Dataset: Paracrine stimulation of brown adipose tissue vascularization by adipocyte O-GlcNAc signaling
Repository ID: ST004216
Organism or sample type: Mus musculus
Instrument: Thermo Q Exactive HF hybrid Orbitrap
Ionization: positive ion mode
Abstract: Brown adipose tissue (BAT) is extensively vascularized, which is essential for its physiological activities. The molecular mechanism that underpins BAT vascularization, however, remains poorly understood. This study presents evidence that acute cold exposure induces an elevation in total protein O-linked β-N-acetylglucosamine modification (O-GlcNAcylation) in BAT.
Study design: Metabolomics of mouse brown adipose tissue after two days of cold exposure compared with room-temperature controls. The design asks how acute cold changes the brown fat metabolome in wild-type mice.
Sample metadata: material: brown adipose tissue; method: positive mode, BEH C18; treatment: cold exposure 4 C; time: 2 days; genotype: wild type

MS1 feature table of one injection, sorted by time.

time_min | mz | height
13.99 | 118.0864 | 2.6e6
14.05 | 143.9592 | 1.1e6
14.08 | 128.9510 | 3.9e6
14.11 | 143.9592 | 1.1e6
14.12 | 163.9768 | 4.8e6
14.12 | 159.9694 | 2.4e6
14.12 | 126.9717 | 1.1e6
14.21 | 118.0864 | 2.6e6
14.21 | 143.9592 | 1.1e6
14.21 | 161.9698 | 6.9e5
14.23 | 128.9510 | 3.5e6
14.25 | 163.9768 | 4.6e6
14.29 | 113.9639 | 2.7e6
14.32 | 143.9592 | 1.0e6
14.33 | 149.9612 | 2.7e6
14.36 | 128.9509 | 3.7e6
14.37 | 149.9612 | 2.7e6
14.41 | 143.9592 | 1.1e6
14.44 | 149.9612 | 2.7e6
14.50 | 98.9843 | 9.4e5
14.54 | 143.9592 | 1.0e6
14.59 | 128.9509 | 3.5e6
14.62 | 128.9510 | 3.6e6
14.63 | 143.9592 | 1.0e6
14.64 | 128.9509 | 4.1e6
14.64 | 118.0864 | 2.7e6
14.64 | 158.9616 | 1.4e6
14.69 | 143.9592 | 1.1e6
14.79 | 128.9510 | 3.9e6
14.85 | 143.9592 | 1.0e6
14.86 | 128.9509 | 4.0e6
14.89 | 118.0864 | 2.6e6
14.91 | 143.9592 | 1.0e6
